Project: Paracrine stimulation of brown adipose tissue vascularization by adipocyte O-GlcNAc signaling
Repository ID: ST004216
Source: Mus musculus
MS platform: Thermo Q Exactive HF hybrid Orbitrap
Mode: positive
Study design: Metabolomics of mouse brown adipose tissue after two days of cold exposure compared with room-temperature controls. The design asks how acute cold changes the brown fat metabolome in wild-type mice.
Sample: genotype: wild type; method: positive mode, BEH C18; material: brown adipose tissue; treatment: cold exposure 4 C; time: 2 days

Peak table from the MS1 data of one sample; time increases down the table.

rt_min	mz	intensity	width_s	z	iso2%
0.04	118.0864	2.8e6	5	-	-
0.14	113.9639	2.4e6	2	-	-
0.16	149.9612	1.1e6	24	-	-
0.19	113.9639	2.4e6	7	-	-
0.19	143.9592	9.4e5	5	-	-
0.23	182.9854	1.8e6	10	-	-
0.23	184.9858	1.5e6	10	-	-
0.29	113.9639	2.5e6	13	-	-
0.35	118.0864	2.6e6	19	-	-
0.35	143.9592	9.9e5	11	-	-
0.40	128.9509	4.3e6	33	-	-
0.45	113.9639	2.6e6	9	-	-
0.46	182.9854	2.0e6	15	-	-
0.50	119.0190	9.4e5	2	-	-
0.51	101.0085	2.7e6	2	1	37
0.51	111.0096	2.6e6	2	1	-
0.51	146.1654	4.0e5	5	-	-
0.52	73.0649	7.2e5	5	-	-
0.53	142.0351	5.2e6	3	1	1
0.53	129.0202	5.0e6	3	1	8
0.53	105.0034	4.2e6	3	1	17
0.53	132.9983	2.8e6	3	1	15
0.53	156.0143	2.0e6	3	1	15
0.53	184.9858	1.7e6	14	-	-
0.53	143.9592	1.4e6	9	-	-
0.53	147.0140	1.3e6	3	1	15
0.53	126.9717	1.2e6	14	-	-
0.53	146.0300	1.2e6	3	1	14
0.53	133.0347	1.1e6	3	1	16
0.53	87.9936	9.5e5	3	-	-
0.53	147.1124	9.4e5	3	-	-
0.53	90.5260	8.7e5	3	-	-
0.53	82.0139	7.4e5	3	-	-
0.53	200.9732	7.1e5	3	1	25
0.53	143.0359	6.7e5	3	1	26
0.53	152.0362	5.9e5	3	-	-
0.53	106.0042	5.8e5	3	-	-
0.53	174.0249	5.3e5	3	1	13
0.53	102.9704	5.3e5	3	-	-
0.53	100.0245	5.2e5	3	-	-
0.53	137.0297	4.1e5	3	-	-
0.53	161.0297	4.0e5	3	1	-
0.53	165.0246	3.8e5	3	-	-
0.53	130.9653	3.6e5	3	-	-
0.53	160.0456	3.5e5	3	-	-
0.53	79.0180	3.3e5	3	-	-
0.54	84.9598	3.4e6	4	1	-
0.54	114.9878	2.5e6	3	1	10
0.54	125.9865	2.2e6	4	1	-
0.54	95.0605	1.7e6	4	1	-
0.54	102.0093	8.9e5	3	-	-
0.54	82.5372	7.9e5	3	-	-
0.54	218.9838	7.7e5	3	1	25
0.54	232.9994	4.2e5	3	-	-
0.55	109.0762	1.1e6	3	1	-
0.56	148.1163	3.1e6	3	1	-
0.56	84.0809	1.6e6	3	1	-
0.56	215.0879	1.1e6	2	-	-
0.56	129.1024	8.4e5	3	-	-
0.56	133.0973	8.1e5	2	-	-
0.56	191.1393	6.5e5	4	-	-
0.56	140.0684	6.2e5	3	-	-
0.56	116.0708	5.5e5	3	-	-
0.56	120.0790	3.8e5	3	-	-
0.57	169.0950	4.2e6	3	1	-
0.57	191.0769	3.3e6	3	1	-
0.57	204.9573	9.7e5	2	-	-
0.57	288.9182	9.5e5	2	-	-
0.57	272.9443	7.4e5	2	-	-
0.57	304.8918	5.6e5	2	-	-
0.57	161.1287	4.3e5	6	-	-
0.58	207.0509	3.3e6	3	1	8
0.58	239.1504	2.7e6	4	1	-
0.58	189.1600	2.4e6	3	1	-
0.58	246.1813	1.9e6	4	1	-
0.58	343.0254	1.7e6	3	1	-
0.58	178.0589	1.6e6	5	-	-
0.58	185.0690	1.1e6	4	-	-
0.58	200.0410	9.2e5	3	-	-
0.58	268.1632	3.9e5	3	-	-
0.58	120.1021	5.1e6	2	-	-
0.58	158.9643	4.3e6	4	-	-
0.58	102.0915	3.2e6	2	-	-
0.58	105.1103	1.8e6	2	-	-
0.58	358.9994	1.4e6	3	-	-
0.58	223.0248	1.3e6	3	-	-
0.58	362.9263	1.2e6	3	-	-
0.58	294.9389	1.1e6	3	-	-
0.58	666.8246	1.0e6	3	-	-
0.58	582.8631	8.9e5	3	-	-
0.58	430.9139	8.3e5	3	-	-
0.58	734.8119	7.2e5	3	-	-
0.58	562.9619	6.3e5	3	-	-
0.58	195.1607	5.7e5	4	-	-
0.58	650.8505	4.7e5	3	-	-
0.58	578.9362	4.2e5	3	-	-
0.58	351.9894	4.2e5	3	-	-
0.58	802.7990	3.9e5	3	-	-
0.58	498.9019	3.4e5	2	-	-
0.58	718.8376	3.3e5	2	-	-
0.59	310.9128	4.9e6	3	1	6
0.59	378.9003	4.7e6	3	1	7
0.59	546.8241	4.0e6	3	1	22
0.59	562.7973	3.2e6	2	1	29
0.59	446.8879	3.0e6	3	1	7
0.59	530.8501	2.9e6	3	-	-
0.59	358.8346	2.9e6	2	-	-
0.59	614.8104	2.6e6	3	1	20
0.59	630.7846	2.4e6	2	-	-
0.59	510.7843	2.2e6	2	-	-
0.59	598.8373	1.8e6	3	1	14
0.59	208.8843	1.7e6	2	-	-
0.59	698.7719	1.7e6	2	1	29
0.59	682.7976	1.6e6	3	1	18
0.59	578.7715	1.4e6	2	-	-
0.59	766.7592	1.3e6	2	1	30
0.59	646.7587	1.3e6	2	-	-
0.59	216.0148	1.3e6	4	-	-
0.59	750.7848	1.3e6	3	-	-
0.59	514.8759	1.2e6	3	-	-
0.59	442.7963	1.2e6	2	-	-
0.59	782.7331	1.1e6	2	-	-
0.59	714.7459	1.0e6	2	-	-
0.59	194.0330	9.8e5	4	-	-
0.59	284.1371	8.7e5	3	-	-
0.59	834.7473	8.7e5	3	-	-
0.59	850.7203	8.4e5	2	-	-
0.59	360.8328	7.8e5	2	-	-
0.59	512.7822	7.4e5	2	-	-
0.59	818.7735	7.0e5	3	-	-
0.59	86.9088	7.0e5	3	-	-
0.59	632.7826	6.9e5	2	-	-
0.59	580.7693	5.9e5	2	-	-
0.59	231.9887	5.8e5	3	-	-
0.59	278.8695	5.5e5	3	-	-
0.59	367.9633	5.5e5	3	-	-
0.59	374.9733	5.3e5	3	-	-
0.59	866.6948	5.1e5	2	-	-
0.59	176.9364	5.0e5	3	-	-
0.59	918.7088	5.0e5	2	-	-
0.59	902.7347	4.7e5	3	-	-
0.59	444.7944	4.4e5	2	-	-
0.59	798.7075	4.3e5	2	-	-
0.59	532.8475	4.3e5	3	-	-
0.59	594.7457	4.0e5	2	-	-
0.59	510.9490	3.7e5	3	-	-
0.59	648.7569	3.6e5	2	-	-
0.59	934.6836	3.6e5	2	-	-
0.59	886.7603	3.4e5	3	-	-
0.60	235.0570	3.9e6	3	-	-
0.60	251.0308	2.8e6	3	-	-
0.60	197.1012	2.4e6	4	-	-
0.60	84.9114	1.6e6	3	-	-
0.60	162.1232	1.0e6	4	-	-
0.60	371.0316	7.6e5	3	-	-
0.60	387.0056	7.4e5	2	-	-
0.60	303.0441	6.0e5	3	-	-
0.60	108.9489	5.3e5	3	-	-
0.60	730.7204	4.6e5	2	-	-
0.60	319.0181	4.6e5	2	-	-
0.60	526.7584	4.4e5	2	-	-
0.60	253.0289	4.3e5	2	-	-
0.60	662.7330	4.0e5	2	-	-
0.60	716.7447	3.9e5	2	-	-
0.61	123.5944	3.8e6	4	3	-
0.61	124.0961	4.6e5	2	-	-
0.61	229.1548	4.6e5	3	-	-
0.62	128.0320	1.2e6	2	-	-
0.62	221.0249	9.2e5	2	-	-
0.62	176.1163	9.0e5	4	-	-
0.63	273.0185	4.4e6	2	-	-
0.63	206.0555	3.1e6	2	-	-
0.63	222.0294	2.7e6	2	-	-
0.63	137.0712	2.7e6	2	-	-
0.63	420.0153	2.3e6	2	-	-
0.63	155.0429	2.1e6	2	-	-
0.63	238.0452	1.5e6	2	-	-
0.63	254.0191	1.5e6	2	-	-
0.63	345.0781	1.5e6	3	-	-
0.63	173.0430	1.2e6	2	-	-
0.63	110.0714	1.2e6	6	-	-
0.63	189.1349	1.2e6	2	-	-
0.63	138.5998	9.6e5	2	-	-
0.63	144.0480	8.7e5	2	-	-
0.63	389.1321	4.6e5	3	-	-
0.63	301.1520	3.6e5	7	-	-
0.64	231.0647	4.1e6	2	-	-
0.64	323.2176	3.4e6	2	-	-
0.64	773.0773	3.1e6	3	-	-
0.64	539.0229	2.7e6	3	-	-
0.64	414.0072	2.7e6	3	-	-
0.64	276.1077	2.5e6	2	-	-
0.64	156.0422	2.5e6	2	-	-
0.64	160.0972	2.3e6	3	-	-
0.64	201.0543	2.2e6	2	-	-
0.64	101.0711	1.3e6	3	-	-
0.64	273.1194	1.3e6	3	-	-
0.64	103.0391	9.1e5	2	-	-
0.64	481.0942	8.7e5	3	-	-
0.64	465.0993	8.6e5	2	-	-
0.64	664.0372	8.2e5	2	-	-
0.64	751.0948	7.5e5	3	-	-
0.64	161.5430	7.2e5	3	-	-
0.64	142.0477	7.2e5	3	-	-
0.64	198.0529	4.8e5	3	-	-
0.64	179.1287	4.3e5	6	-	-
0.64	92.0166	4.1e5	4	-	-
0.64	220.9679	3.7e5	2	-	-
0.65	131.0535	4.7e6	3	1	-
0.65	74.0602	3.8e6	2	-	-
0.65	245.0803	3.6e6	3	-	-
0.65	88.0394	3.0e6	3	-	-
0.65	501.0667	2.7e6	3	-	-
0.65	376.0512	2.1e6	3	-	-
0.65	272.0894	1.9e6	3	-	-
0.65	626.0812	1.5e6	3	-	-
0.65	495.1103	1.1e6	2	-	-
0.65	76.0758	1.1e6	3	-	-
0.65	522.1214	9.0e5	2	-	-
0.65	170.0426	8.7e5	3	-	-
0.65	142.0266	8.2e5	4	-	-
0.65	759.1177	6.5e5	2	-	-
0.65	127.0215	5.7e5	7	-	-
0.65	234.1086	5.4e5	2	-	-
0.65	112.0230	5.3e5	5	-	-
0.65	214.0591	4.7e5	2	-	-
0.65	181.0709	4.6e5	5	-	-
0.65	403.0112	4.4e5	2	-	-
0.65	339.9997	3.9e5	3	-	-
0.65	158.0406	3.9e5	2	-	-
0.65	731.1236	3.2e5	2	-	-
0.65	159.0768	3.9e6	3	-	-
0.65	192.1233	2.6e6	3	-	-
0.65	273.0751	2.2e6	3	-	-
0.65	523.1054	2.0e6	3	-	-
0.65	263.1966	1.9e6	2	-	-
0.65	210.9599	1.2e6	3	-	-
0.65	309.1292	9.1e5	3	-	-
0.65	648.1196	8.4e5	2	-	-
0.65	108.0115	7.2e5	6	-	-
0.65	773.1331	7.2e5	2	-	-
0.65	288.0748	6.9e5	5	-	-
0.65	303.9480	5.5e5	7	-	-
0.65	149.0576	4.6e5	2	-	-
0.65	186.0165	4.4e5	3	-	-
0.65	224.9390	4.3e5	3	-	-
0.66	116.0344	3.1e6	5	-	-
0.66	166.0534	2.9e6	3	-	-
0.66	489.1155	1.8e6	3	-	-
0.66	509.0896	1.6e6	3	-	-
0.66	177.0872	1.2e6	3	-	-
0.66	74.0238	1.0e6	5	-	-
0.66	156.0269	7.5e5	4	-	-
0.66	634.1038	6.8e5	4	-	-
0.66	186.0545	6.4e5	2	-	-
0.66	191.0666	4.9e5	6	-	-
0.66	428.9629	4.8e5	6	-	-
0.66	83.0217	4.7e5	4	-	-
0.66	109.0286	4.4e5	6	-	-
0.66	270.0643	3.6e5	5	-	-
0.67	170.0328	1.3e6	2	-	-
0.67	191.1029	1.3e6	3	-	-
0.67	205.0821	1.1e6	3	-	-
0.67	252.1084	7.4e5	3	-	-
0.67	159.0515	5.4e5	3	-	-
0.67	447.0677	5.1e5	3	-	-
0.67	276.1555	3.6e5	3	-	-
0.67	198.0976	3.6e5	7	-	-
0.67	114.0552	3.5e5	4	-	-
0.67	260.0530	3.4e5	6	-	-
0.68	193.0684	5.0e6	2	2	-
0.68	229.0881	4.2e6	3	2	-
0.68	231.0994	4.1e6	3	-	-
0.68	70.0653	3.8e6	3	-	-
0.68	173.0923	3.5e6	2	-	-
0.68	176.1396	3.4e6	2	-	-
0.68	144.1021	3.1e6	3	-	-
0.68	385.1290	2.8e6	2	-	-
0.68	148.1334	2.7e6	3	-	-
0.68	104.0708	2.3e6	3	-	-
0.68	186.1062	1.9e6	3	-	-
0.68	160.1369	1.9e6	2	-	-
0.68	232.0917	1.8e6	2	-	-
0.68	187.1079	1.7e6	2	-	-
0.68	144.0657	1.7e6	3	-	-
0.68	233.1497	1.7e6	2	-	-
0.68	230.1137	1.6e6	3	-	-
0.68	245.1133	1.5e6	2	-	-
0.68	166.0864	1.5e6	2	-	-
0.68	116.0684	1.4e6	2	-	-
0.68	170.0656	1.4e6	2	-	-
0.68	355.1104	1.4e6	2	-	-
0.68	219.0977	1.1e6	2	-	-
0.68	134.1206	1.0e6	2	-	-
0.68	161.0923	1.0e6	2	-	-
0.68	282.1193	9.8e5	3	-	-
0.68	160.1383	9.8e5	2	-	-
0.68	131.0107	9.6e5	4	-	-
0.68	214.0515	9.6e5	3	-	-
0.68	427.0955	9.2e5	2	-	-
0.68	284.0989	8.0e5	3	-	-
0.68	222.0974	8.0e5	3	-	-
0.68	205.1008	7.4e5	3	-	-
0.68	188.1158	6.8e5	2	-	-
0.68	245.0610	6.8e5	4	-	-
0.68	217.1185	6.5e5	2	-	-
0.68	205.1183	6.2e5	2	-	-
0.68	74.0965	5.8e5	2	-	-
0.68	186.0876	5.7e5	2	-	-
0.68	224.0588	5.1e5	2	-	-
0.68	128.0708	5.0e5	3	-	-
0.68	224.1283	4.9e5	2	-	-
0.68	181.1079	4.4e5	2	-	-
0.68	261.1558	4.4e5	2	-	-
0.69	324.0590	4.8e6	3	-	-
0.69	203.1393	4.6e6	2	1	-
0.69	169.0359	3.0e6	3	-	-
0.69	175.1080	2.4e6	2	-	-
0.69	158.1178	1.9e6	2	-	-
0.69	268.1040	1.7e6	3	-	-
0.69	134.0273	1.6e6	2	-	-
0.69	245.0769	1.6e6	3	-	-
0.69	280.1391	1.5e6	3	-	-
0.69	321.2019	1.4e6	3	-	-
0.69	189.1236	1.4e6	2	-	-
0.69	213.1236	1.3e6	3	-	-
0.69	136.0619	1.2e6	2	-	-
0.69	449.0741	1.1e6	3	-	-
0.69	167.1181	1.1e6	2	-	-
0.69	194.1179	1.1e6	3	-	-
0.69	233.1134	1.1e6	2	-	-
0.69	116.0732	1.0e6	2	-	-
0.69	120.0144	9.7e5	6	-	-
0.69	148.0970	9.6e5	3	-	-
0.69	174.1604	8.8e5	2	-	-
0.69	380.1313	8.6e5	2	-	-
0.69	206.1389	8.2e5	2	-	-
0.69	250.0147	8.0e5	4	-	-
0.69	161.1305	7.9e5	2	-	-
0.69	177.9926	7.7e5	6	-	-
0.69	219.1340	6.9e5	4	-	-
0.69	273.0843	6.0e5	4	-	-
0.69	276.1190	6.0e5	3	-	-
0.69	365.2282	5.8e5	3	-	-
0.69	196.0641	5.7e5	3	-	-
0.69	260.1242	5.7e5	2	-	-
0.69	247.1290	5.7e5	2	-	-
0.69	252.0778	5.6e5	2	-	-
0.69	242.1137	5.5e5	2	-	-
0.69	254.0694	5.1e5	4	-	-
0.69	400.1575	5.1e5	3	-	-
0.69	268.0518	5.1e5	3	-	-
0.69	194.0484	5.1e5	3	-	-
0.69	250.1532	4.8e5	4	-	-
0.69	189.9925	4.8e5	3	-	-
0.69	247.1766	4.7e5	3	-	-
0.69	152.0378	4.6e5	2	-	-
0.69	141.9993	4.1e5	4	-	-
0.69	322.1244	4.1e5	4	-	-
0.69	121.0140	3.6e5	3	-	-
0.69	186.0769	3.6e5	6	-	-
0.69	370.0915	3.6e5	2	-	-
0.69	192.0869	3.5e5	4	-	-
0.69	77.0169	3.4e5	3	-	-
0.70	243.1010	3.7e6	3	-	-
0.70	270.9808	2.6e6	6	-	-
0.70	138.0430	2.2e6	4	-	-
0.70	159.0280	2.2e6	4	-	-
0.70	254.1248	1.2e6	2	-	-
0.70	234.0408	9.7e5	3	-	-
0.70	241.1548	8.7e5	4	-	-
0.70	142.0266	6.1e5	3	-	-
0.70	85.0285	5.6e5	5	-	-
0.70	329.1377	5.6e5	2	-	-
0.70	246.1450	4.0e5	2	-	-
0.70	537.1699	4.0e5	3	-	-
0.70	415.1574	3.8e5	3	-	-
0.71	307.0439	1.7e6	6	-	-
0.71	307.1223	1.4e6	3	-	-
0.71	291.0700	1.0e6	5	-	-
0.71	395.9954	6.0e5	5	1	-
0.71	193.1318	3.6e5	3	-	-
0.72	141.9588	1.7e6	3	-	-
0.72	335.2176	7.1e5	2	-	-
0.72	278.0554	7.0e5	3	-	-
0.72	260.1969	6.0e5	4	-	-
0.72	128.5119	6.0e5	6	-	-
0.72	208.1335	4.8e5	3	-	-
0.72	307.0958	1.8e6	3	-	-
0.72	147.0443	1.5e6	4	-	-
0.72	318.1196	1.4e6	4	-	-
0.72	271.9886	1.1e6	5	-	-
0.72	257.1472	8.1e5	4	-	-
0.72	91.0544	7.0e5	4	-	-
0.72	174.5357	6.4e5	6	-	-
0.72	95.0493	5.7e5	3	-	-
0.72	256.0163	5.7e5	3	-	-
0.72	326.0296	5.6e5	8	-	-
0.72	450.1622	4.6e5	3	-	-
0.72	242.0275	4.4e5	4	-	-
